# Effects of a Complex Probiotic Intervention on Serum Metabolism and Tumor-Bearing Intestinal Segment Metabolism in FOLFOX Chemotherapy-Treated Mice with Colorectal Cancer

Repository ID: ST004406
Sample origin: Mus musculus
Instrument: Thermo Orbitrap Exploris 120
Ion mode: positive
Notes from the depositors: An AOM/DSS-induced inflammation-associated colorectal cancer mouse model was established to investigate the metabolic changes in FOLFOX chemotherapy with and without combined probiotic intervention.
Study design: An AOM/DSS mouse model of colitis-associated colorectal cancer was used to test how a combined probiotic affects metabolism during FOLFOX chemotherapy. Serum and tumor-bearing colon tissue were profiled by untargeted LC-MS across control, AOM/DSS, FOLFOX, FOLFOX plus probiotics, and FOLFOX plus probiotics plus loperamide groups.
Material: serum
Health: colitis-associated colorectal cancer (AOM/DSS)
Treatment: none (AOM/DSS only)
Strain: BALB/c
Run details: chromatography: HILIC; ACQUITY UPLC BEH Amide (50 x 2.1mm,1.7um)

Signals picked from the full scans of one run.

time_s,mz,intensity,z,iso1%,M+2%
237,850.066,1.4e5,-,-,-
237,288.087,1.3e5,-,-,-
237,842.739,1.2e5,-,-,-
237,446.136,1.1e5,-,-,-
237,241.155,1.0e5,-,-,-
237,257.150,8.0e4,-,-,-
237,368.043,6.6e4,-,-,-
237,457.162,6.3e4,-,-,-
238,320.171,1.1e5,-,-,-
238,260.172,1.1e5,-,-,-
238,241.080,7.0e4,-,-,-
239,219.098,6.2e5,-,-,-
239,162.076,4.3e5,-,-,-
240,205.118,9.1e4,-,-,-
240,245.113,2.6e5,-,-,-
240,263.112,1.0e5,-,-,-
240,121.069,1.0e5,-,-,-
241,213.124,5.5e5,1,10,-
241,286.140,4.2e5,-,-,-
241,314.124,3.3e5,-,-,-
241,308.091,2.8e5,-,-,-
241,107.967,9.1e4,-,-,-
241,330.073,7.9e4,-,-,-
241,199.991,7.1e4,-,-,-
242,246.145,7.0e5,-,-,-
242,189.160,3.9e5,-,-,-
242,207.098,1.8e5,-,-,-
242,429.211,8.4e4,-,-,-
242,158.165,6.5e4,-,-,-
243,250.178,1.7e5,-,-,-
243,301.141,1.1e5,-,-,-
244,227.114,7.7e5,-,-,-
244,249.096,1.5e5,-,-,-
244,144.928,9.8e4,-,-,-
244,210.088,8.7e4,-,-,-
244,245.125,6.5e4,-,-,-
245,229.118,3.0e6,1,12,-
245,281.049,1.6e5,-,-,-
245,266.173,1.1e5,-,-,-
245,157.072,9.7e4,-,-,-
245,253.203,6.4e4,-,-,-
245,289.126,6.2e4,-,-,-
245,156.077,2.0e6,1,6,-
245,122.081,5.5e5,-,-,-
245,174.135,2.7e5,-,-,-
245,110.071,1.8e5,-,-,-
245,275.135,1.6e5,-,-,-
245,137.107,1.2e5,-,-,-
246,231.098,3.8e5,-,-,-
246,227.064,8.5e4,-,-,-
247,332.157,3.5e5,-,-,-
247,249.108,3.0e5,-,-,-
247,188.055,2.9e5,1,12,-
247,295.096,2.3e5,-,-,-
247,306.130,8.5e4,-,-,-
248,310.176,1.2e6,1,14,-
248,144.982,6.7e5,1,5,46
248,142.939,6.5e5,-,-,-
248,134.045,5.1e5,-,-,-
248,158.913,1.8e5,-,-,-
248,88.039,1.6e5,-,-,-
248,220.916,1.3e5,-,-,-
248,191.066,1.1e5,-,-,-
248,240.906,9.5e4,-,-,-
248,218.975,8.6e4,-,-,-
248,116.034,7.0e4,-,-,-
248,234.185,6.4e4,-,-,-
248,340.865,6.2e4,-,-,-
249,128.071,3.0e6,1,6,-
249,333.140,2.2e6,-,-,-
249,262.888,4.6e5,-,-,-
249,144.066,3.4e5,-,-,-
249,278.862,2.7e5,-,-,-
249,288.253,2.4e5,-,-,-
249,293.098,1.8e5,-,-,-
249,226.180,1.4e5,-,-,-
249,215.081,1.1e5,-,-,-
249,244.191,1.0e5,-,-,-
249,212.165,7.5e4,-,-,-
249,407.229,7.1e4,-,-,-
249,89.035,6.2e4,-,-,-
249,226.084,1.0e6,1,8,-
249,309.129,3.4e5,1,16,-
249,242.079,2.9e5,-,-,-
249,382.837,2.9e5,-,-,-
249,298.101,2.3e5,-,-,-
249,336.087,2.2e5,-,-,-
249,213.066,2.2e5,1,12,-
249,398.812,1.9e5,-,-,-
249,202.071,1.5e5,-,-,-
249,259.093,1.3e5,-,-,-
249,164.045,1.1e5,-,-,-
249,155.046,9.6e4,-,-,-
249,502.787,9.2e4,-,-,-
249,496.340,8.9e4,-,-,-
249,518.761,8.6e4,-,-,-
249,202.107,8.1e4,-,-,-
249,82.065,7.0e4,-,-,-
249,217.082,6.5e4,-,-,-
250,235.092,1.5e6,1,8,-
250,305.146,4.8e5,-,-,-
250,175.071,4.2e5,-,-,-
250,132.066,3.1e5,-,-,-
250,166.053,2.4e5,-,-,-
250,337.143,1.7e5,1,28,-
250,150.058,1.5e5,-,-,-
250,166.086,1.2e5,-,-,-
250,148.074,1.2e5,-,-,-
250,300.844,1.0e5,-,-,-
250,142.061,1.0e5,-,-,-
250,160.080,8.3e4,-,-,-
250,408.180,7.4e4,-,-,-
250,138.078,7.2e4,-,-,-
250,257.075,6.6e4,-,-,-
251,164.921,1.8e5,-,-,-
251,285.119,1.2e5,-,-,-
251,365.174,1.1e5,-,-,-
251,180.895,1.1e5,-,-,-
251,182.081,1.0e5,-,-,-
251,111.067,7.1e4,-,-,-
251,187.083,6.3e4,-,-,-
252,247.129,4.2e5,1,11,-
252,188.176,1.3e5,-,-,-
252,203.139,3.8e5,1,8,-
252,232.140,2.6e5,-,-,-
252,174.135,2.2e5,-,-,-
252,174.099,1.6e5,-,-,-
252,204.134,1.4e5,-,-,-
252,229.155,6.6e4,-,-,-
253,173.021,2.8e5,-,-,-
253,233.113,2.7e5,-,-,-
253,262.103,2.1e5,-,-,-
253,351.159,1.5e5,-,-,-
253,168.077,1.3e5,-,-,-
253,143.082,1.2e5,-,-,-
253,163.050,7.9e4,-,-,-
253,280.092,7.7e4,-,-,-
253,195.003,6.5e4,-,-,-
254,180.088,5.4e5,-,-,-
254,98.984,1.2e5,-,-,-
254,216.985,1.0e5,-,-,-
254,214.059,7.1e4,-,-,-
254,196.072,6.8e4,-,-,-
254,182.058,6.4e4,-,-,-
254,211.192,6.4e4,-,-,-
255,327.080,2.8e5,-,-,-
255,186.099,1.6e5,-,-,-
255,212.043,1.6e5,-,-,-
256,253.202,6.3e4,-,-,-
256,266.160,5.3e5,1,10,-
256,304.162,8.3e4,-,-,-
256,128.954,6.9e4,-,-,-
258,597.786,1.8e5,2,56,-
258,322.071,9.2e4,-,-,-
260,140.093,7.1e5,1,6,-
260,156.067,1.3e5,-,-,-
260,156.949,7.7e4,-,-,-
260,289.126,9.8e4,-,-,-
260,263.160,8.4e4,-,-,-
260,551.239,7.0e4,-,-,-
260,469.107,6.2e4,-,-,-
263,198.135,1.6e5,-,-,-
264,158.104,1.2e5,-,-,-
264,269.115,7.9e4,-,-,-
264,110.071,1.6e6,-,-,-
264,277.103,3.8e5,1,19,-
265,404.175,4.5e5,1,20,-
265,255.134,3.3e5,1,13,-
266,124.087,1.7e5,-,-,-
267,239.139,1.6e5,-,-,-
268,225.123,1.0e6,1,11,-
268,337.172,7.4e5,1,13,-
268,712.831,3.0e5,2,80,-
268,662.307,2.5e5,2,65,-
268,332.193,1.5e5,-,-,-
269,295.150,3.9e5,1,12,-
269,405.162,1.3e5,-,-,-
271,783.335,1.3e5,2,85,-
271,95.060,1.2e5,-,-,-
271,187.144,1.0e5,-,-,-
272,110.071,1.9e6,-,-,-
272,791.847,9.5e4,2,69,-
273,233.150,1.1e6,-,-,-
273,790.882,1.4e5,2,85,-
273,740.359,1.1e5,-,-,-
273,205.118,1.5e5,-,-,-
273,219.134,9.0e4,-,-,-
274,820.869,2.0e6,2,82,-
274,770.345,5.0e5,2,80,-
274,831.860,3.3e5,2,78,-
274,861.385,2.3e5,2,85,-
274,291.155,1.3e5,-,-,-
274,781.336,8.3e4,2,79,-
274,842.850,8.1e4,2,75,-
274,655.171,7.5e4,-,-,-
274,839.846,7.2e4,2,96,-
274,142.027,6.4e4,-,-,-
275,178.059,1.5e5,-,-,-
275,415.135,1.1e5,-,-,-
275,430.162,8.3e4,-,-,-
